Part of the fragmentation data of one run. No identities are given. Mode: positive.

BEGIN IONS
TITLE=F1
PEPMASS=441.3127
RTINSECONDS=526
121.110 500
144.098 658
147.026 431
191.145 431
217.197 454
229.121 431
299.172 999
380.395 454
425.372 454
426.380 477
END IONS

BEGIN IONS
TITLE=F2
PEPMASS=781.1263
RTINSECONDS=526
116.081 232
117.088 295
173.153 500
203.162 183
227.211 183
231.195 267
281.935 183
365.137 999
778.505 239
779.528 218
END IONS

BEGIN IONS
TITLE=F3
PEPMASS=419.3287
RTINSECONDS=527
127.148 260
133.090 88
137.131 138
149.024 999
156.094 88
167.032 142
217.157 149
293.175 149
367.331 103
417.190 115
END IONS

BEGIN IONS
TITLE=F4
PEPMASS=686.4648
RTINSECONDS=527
215.148 446
227.130 642
267.154 482
337.103 446
341.303 482
387.232 963
511.391 589
653.491 500
665.456 999
684.559 446
END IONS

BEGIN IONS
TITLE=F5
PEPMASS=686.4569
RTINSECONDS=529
105.075 888
172.073 851
236.174 999
245.137 814
385.161 777
415.323 777
429.357 888
440.236 777
535.840 851
602.326 814
END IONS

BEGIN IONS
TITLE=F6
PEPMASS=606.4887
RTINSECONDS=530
117.088 451
173.149 440
233.199 419
423.366 322
597.951 999
598.459 784
599.466 355
600.439 473
603.363 462
604.556 440
END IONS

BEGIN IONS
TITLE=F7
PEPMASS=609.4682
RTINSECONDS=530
231.194 119
272.195 144
423.360 999
425.380 128
594.552 197
597.961 116
600.441 128
606.469 510
606.970 460
607.473 207
END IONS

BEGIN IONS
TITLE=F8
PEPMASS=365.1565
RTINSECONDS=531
143.087 999
303.078 874
END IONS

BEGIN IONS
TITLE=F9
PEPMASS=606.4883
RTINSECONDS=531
117.092 416
173.153 723
231.194 260
423.361 286
441.299 265
597.956 999
598.452 708
598.958 364
599.463 385
604.442 312
END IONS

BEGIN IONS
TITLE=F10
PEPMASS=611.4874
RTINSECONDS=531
115.113 134
173.154 264
185.133 122
214.153 347
231.189 117
265.256 160
285.218 124
301.214 142
423.362 999
424.364 370
END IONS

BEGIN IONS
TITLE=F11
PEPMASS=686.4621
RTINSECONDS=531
97.100 617
113.097 735
179.027 617
401.207 646
440.198 676
442.194 706
479.350 676
665.461 999
666.467 999
666.776 793
END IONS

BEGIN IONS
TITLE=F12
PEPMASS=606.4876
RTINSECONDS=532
115.112 208
117.091 187
173.153 392
233.175 218
269.720 137
597.954 384
598.456 999
598.962 168
600.434 273
604.447 139
END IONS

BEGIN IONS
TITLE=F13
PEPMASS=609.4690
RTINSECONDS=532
115.112 154
173.153 216
243.174 132
269.723 111
423.363 203
597.958 259
598.458 343
606.468 999
606.967 887
607.472 460
END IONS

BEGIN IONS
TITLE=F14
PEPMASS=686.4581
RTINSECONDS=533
107.970 524
125.094 524
133.083 524
179.082 475
227.118 500
328.075 624
385.233 500
430.871 624
666.462 999
684.432 500
END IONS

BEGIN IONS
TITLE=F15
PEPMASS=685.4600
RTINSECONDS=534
123.112 348
328.083 424
383.142 454
384.145 636
440.206 984
497.281 666
664.459 817
665.459 999
666.461 363
683.556 424
END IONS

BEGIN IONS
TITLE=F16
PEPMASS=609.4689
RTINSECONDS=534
115.112 109
173.154 209
269.720 103
597.954 285
598.457 336
600.435 177
600.935 165
606.469 769
606.970 999
607.472 374
END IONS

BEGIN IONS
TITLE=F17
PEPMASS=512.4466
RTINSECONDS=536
93.074 90
99.045 121
113.060 85
175.113 114
177.087 90
177.130 72
193.120 240
195.139 72
211.134 999
212.137 70
END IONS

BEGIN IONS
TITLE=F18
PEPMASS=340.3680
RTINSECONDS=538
100.075 333
105.033 236
149.100 264
158.966 333
163.075 388
255.905 264
266.187 319
307.252 291
323.324 264
338.113 999
END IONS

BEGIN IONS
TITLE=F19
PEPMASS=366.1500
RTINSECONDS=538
110.060 758
242.848 999
243.096 724
347.276 724
END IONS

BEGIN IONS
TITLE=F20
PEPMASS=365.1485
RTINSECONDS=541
149.029 575
151.099 636
159.968 606
179.090 575
243.096 999
328.237 606
END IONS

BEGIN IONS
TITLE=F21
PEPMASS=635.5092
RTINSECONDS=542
173.154 749
231.199 434
232.201 369
251.181 315
626.975 804
627.478 999
627.990 532
629.441 358
629.952 423
633.422 500
END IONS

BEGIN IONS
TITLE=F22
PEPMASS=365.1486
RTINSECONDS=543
149.019 999
163.078 954
243.092 863
339.154 863
363.247 636
END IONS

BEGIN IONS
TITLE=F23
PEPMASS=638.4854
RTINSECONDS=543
101.096 129
115.111 129
173.151 192
471.879 103
626.981 329
627.478 103
629.439 126
635.491 893
635.989 999
636.497 418
END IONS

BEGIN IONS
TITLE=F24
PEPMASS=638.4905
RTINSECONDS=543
173.153 160
231.197 139
626.974 210
627.476 205
627.983 165
628.485 103
629.452 87
635.490 910
635.991 999
636.491 512
END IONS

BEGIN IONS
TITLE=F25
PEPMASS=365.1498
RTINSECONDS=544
98.972 791
130.992 999
149.023 999
241.187 874
243.099 915
END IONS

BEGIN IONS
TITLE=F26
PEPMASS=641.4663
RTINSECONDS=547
117.092 62
173.154 57
629.452 54
629.959 137
630.447 42
637.967 832
638.468 999
638.883 62
638.970 431
639.470 332
END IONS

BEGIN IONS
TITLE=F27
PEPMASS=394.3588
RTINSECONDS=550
105.068 160
134.096 999
141.116 204
149.025 190
150.028 175
159.116 197
169.055 190
251.164 313
322.254 379
354.194 248
END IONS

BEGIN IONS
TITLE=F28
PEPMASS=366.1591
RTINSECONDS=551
145.023 839
146.143 799
158.967 759
199.978 759
243.101 799
281.021 799
336.899 999
338.353 919
363.292 839
END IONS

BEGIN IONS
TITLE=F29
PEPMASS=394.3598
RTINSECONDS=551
106.067 169
106.956 91
134.096 999
151.094 78
175.957 84
194.855 75
251.167 237
322.251 344
323.264 159
361.785 81
END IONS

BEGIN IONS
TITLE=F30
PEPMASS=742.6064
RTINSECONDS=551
245.227 105
250.252 130
262.253 999
263.256 140
544.505 372
545.515 233
562.519 627
563.518 217
724.570 741
725.577 599
END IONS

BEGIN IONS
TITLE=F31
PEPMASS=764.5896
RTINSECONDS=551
103.073 428
108.071 553
117.090 374
215.163 446
233.092 446
263.240 410
283.265 999
347.265 392
349.770 535
447.881 392
END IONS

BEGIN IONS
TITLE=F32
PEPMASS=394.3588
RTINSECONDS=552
107.964 303
133.089 339
134.096 999
135.098 241
149.024 277
195.122 348
251.164 464
253.057 232
269.222 223
322.247 277
END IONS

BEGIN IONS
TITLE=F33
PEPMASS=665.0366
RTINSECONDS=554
117.084 450
131.067 450
173.156 450
283.263 705
655.994 470
657.012 999
658.832 588
661.507 784
663.447 588
663.512 529
END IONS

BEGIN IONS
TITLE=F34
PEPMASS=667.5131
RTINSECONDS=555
173.154 208
175.132 133
271.206 92
311.297 109
371.235 170
656.495 109
664.512 999
665.016 583
665.518 379
666.013 95
END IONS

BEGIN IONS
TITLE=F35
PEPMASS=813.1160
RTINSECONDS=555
117.092 214
173.151 157
227.197 181
283.258 162
347.228 138
365.138 285
809.614 513
810.120 999
810.623 632
811.117 252
END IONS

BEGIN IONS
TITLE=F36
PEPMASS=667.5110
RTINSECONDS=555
117.091 70
173.156 212
655.998 83
656.494 157
657.007 71
658.467 116
664.509 999
665.012 717
665.513 481
666.010 178
END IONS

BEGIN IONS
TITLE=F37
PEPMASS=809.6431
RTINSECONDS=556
115.110 527
117.093 654
159.141 509
173.152 600
231.194 581
233.172 781
283.261 636
291.217 654
365.139 999
807.819 491
END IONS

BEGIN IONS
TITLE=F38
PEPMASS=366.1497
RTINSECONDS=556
129.984 999
184.889 869
247.089 825
325.200 913
364.293 869
END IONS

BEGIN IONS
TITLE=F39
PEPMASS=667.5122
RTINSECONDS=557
115.111 76
117.092 55
173.154 130
655.998 118
656.497 108
656.998 113
664.510 999
665.013 838
665.512 415
666.010 125
END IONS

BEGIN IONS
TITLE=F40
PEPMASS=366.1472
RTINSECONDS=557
112.088 267
115.082 281
158.963 324
184.889 394
243.099 999
244.103 520
321.975 310
364.265 338
END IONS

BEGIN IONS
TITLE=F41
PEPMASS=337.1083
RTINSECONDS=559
124.022 64
139.075 79
168.962 55
296.975 70
335.193 105
337.103 999
END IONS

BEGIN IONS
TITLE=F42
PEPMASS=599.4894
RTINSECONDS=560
107.047 141
141.087 110
195.105 364
259.169 118
278.184 129
296.191 204
411.362 999
412.363 411
413.359 121
509.406 102
END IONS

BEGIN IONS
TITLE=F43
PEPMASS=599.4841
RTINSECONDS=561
157.098 70
195.100 59
283.266 84
295.190 82
296.194 55
311.297 51
365.136 78
411.362 999
412.365 421
413.368 66
END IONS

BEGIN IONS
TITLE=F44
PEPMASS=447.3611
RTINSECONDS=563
116.984 86
149.024 999
150.024 111
151.022 86
167.033 449
189.158 86
192.945 137
193.121 111
196.131 83
405.355 111
END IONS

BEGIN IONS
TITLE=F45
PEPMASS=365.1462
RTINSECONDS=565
125.127 633
151.095 799
243.098 999
270.081 766
334.775 666
341.072 766
END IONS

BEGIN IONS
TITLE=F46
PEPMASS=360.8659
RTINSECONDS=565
93.066 77
105.031 368
107.967 168
163.075 999
164.079 175
192.944 241
320.916 84
343.151 128
347.317 87
359.203 84
END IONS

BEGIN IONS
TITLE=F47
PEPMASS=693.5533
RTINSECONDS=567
173.153 829
233.174 547
255.232 886
685.013 999
685.521 943
686.015 585
688.001 829
690.504 641
691.218 509
691.479 792
END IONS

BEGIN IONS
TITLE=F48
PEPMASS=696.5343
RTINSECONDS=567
173.151 256
311.291 148
685.011 156
685.509 124
692.599 180
693.021 160
693.533 907
694.032 999
694.535 476
695.029 172
END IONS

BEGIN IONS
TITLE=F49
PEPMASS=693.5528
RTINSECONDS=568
115.111 464
117.091 433
173.154 999
233.174 283
269.724 236
311.290 236
685.016 401
685.516 393
686.010 307
691.432 283
END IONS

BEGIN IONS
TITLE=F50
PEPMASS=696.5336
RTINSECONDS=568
115.110 135
117.093 144
173.151 95
231.197 189
685.520 123
687.492 114
693.533 999
694.037 836
694.535 307
695.032 147
END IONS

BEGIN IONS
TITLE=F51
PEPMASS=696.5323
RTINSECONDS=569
115.111 73
117.091 42
173.153 45
231.195 49
685.024 83
685.526 72
693.532 999
694.035 754
694.530 439
694.992 50
END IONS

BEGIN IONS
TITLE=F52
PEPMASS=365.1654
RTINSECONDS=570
106.037 733
158.963 999
243.101 633
318.169 666
END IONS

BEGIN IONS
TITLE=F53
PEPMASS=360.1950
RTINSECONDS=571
105.034 339
106.035 50
107.966 105
149.027 50
163.076 999
164.080 234
272.908 55
303.151 50
318.031 50
325.201 53
END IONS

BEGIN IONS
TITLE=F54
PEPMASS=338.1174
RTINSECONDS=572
116.085 759
159.973 999
335.178 879
END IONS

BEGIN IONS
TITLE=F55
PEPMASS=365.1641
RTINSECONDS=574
135.088 777
151.103 777
164.083 777
194.960 814
243.103 703
319.290 740
336.862 999
END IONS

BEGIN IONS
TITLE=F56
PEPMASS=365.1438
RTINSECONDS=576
129.988 542
149.035 656
151.077 742
153.073 599
161.142 571
165.093 571
215.904 628
243.098 999
267.158 599
362.288 742
END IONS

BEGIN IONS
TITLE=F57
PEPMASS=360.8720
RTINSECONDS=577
105.035 363
106.037 81
107.967 110
158.969 68
163.075 999
164.080 107
220.052 62
315.211 71
END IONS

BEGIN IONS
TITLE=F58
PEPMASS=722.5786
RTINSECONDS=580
117.098 368
173.154 388
267.174 301
283.262 999
365.132 388
481.800 252
705.503 252
714.037 417
718.618 320
720.627 999
END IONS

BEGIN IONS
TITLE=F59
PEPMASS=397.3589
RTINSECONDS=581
123.116 628
141.110 600
179.178 657
243.952 600
250.184 571
278.099 999
313.163 600
369.199 628
395.243 856
395.313 628
END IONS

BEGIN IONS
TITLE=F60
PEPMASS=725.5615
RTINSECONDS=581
117.090 139
173.154 130
231.195 148
714.035 130
721.333 122
722.329 133
722.552 999
723.055 987
723.557 522
724.058 599
END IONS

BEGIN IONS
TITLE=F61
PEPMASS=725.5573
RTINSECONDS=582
115.113 95
173.153 196
231.195 92
685.439 62
714.039 80
714.538 89
715.027 54
722.551 999
723.053 979
723.557 472
END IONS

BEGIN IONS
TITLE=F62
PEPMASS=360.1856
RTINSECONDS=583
105.034 270
106.033 58
107.970 70
158.962 64
163.076 999
163.104 61
164.079 203
221.115 64
241.138 64
320.952 58
END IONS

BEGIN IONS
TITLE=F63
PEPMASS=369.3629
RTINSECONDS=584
132.991 866
135.111 733
147.123 733
191.038 699
201.158 666
231.214 799
248.243 932
261.252 832
345.308 733
367.150 999
END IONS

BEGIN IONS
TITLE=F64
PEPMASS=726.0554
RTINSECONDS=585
115.112 105
117.090 84
173.153 263
231.198 106
685.432 106
722.553 771
723.055 999
723.558 776
724.055 334
724.550 128
END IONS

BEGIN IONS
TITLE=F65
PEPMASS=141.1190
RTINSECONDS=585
98.070 167
112.086 999
114.974 76
END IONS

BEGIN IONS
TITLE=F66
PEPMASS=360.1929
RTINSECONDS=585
105.034 383
135.118 44
149.027 53
163.075 999
164.080 137
165.080 46
205.128 55
209.087 48
243.201 44
END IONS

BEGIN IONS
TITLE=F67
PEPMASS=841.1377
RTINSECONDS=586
115.112 139
117.093 153
173.152 261
231.189 143
233.177 132
291.234 90
830.631 94
838.636 703
839.140 999
839.403 104
END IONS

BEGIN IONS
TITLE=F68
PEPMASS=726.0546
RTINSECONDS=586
115.113 100
117.091 51
173.154 85
214.153 42
714.039 48
714.544 139
722.553 694
723.053 999
723.557 510
724.050 133
END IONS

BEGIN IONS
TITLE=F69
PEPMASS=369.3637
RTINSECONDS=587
96.924 581
119.090 511
128.955 488
147.115 720
151.146 464
161.142 464
175.148 999
175.959 511
215.023 581
367.125 488
END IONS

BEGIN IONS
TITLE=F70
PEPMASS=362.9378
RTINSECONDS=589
105.034 595
107.040 404
158.964 808
163.077 808
188.139 489
226.953 914
232.895 553
277.919 404
319.284 446
347.316 999
END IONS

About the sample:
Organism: Homo sapiens
MS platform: maXis
Preparation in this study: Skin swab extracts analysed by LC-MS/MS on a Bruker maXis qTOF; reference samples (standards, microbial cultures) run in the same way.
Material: skin swab
Title: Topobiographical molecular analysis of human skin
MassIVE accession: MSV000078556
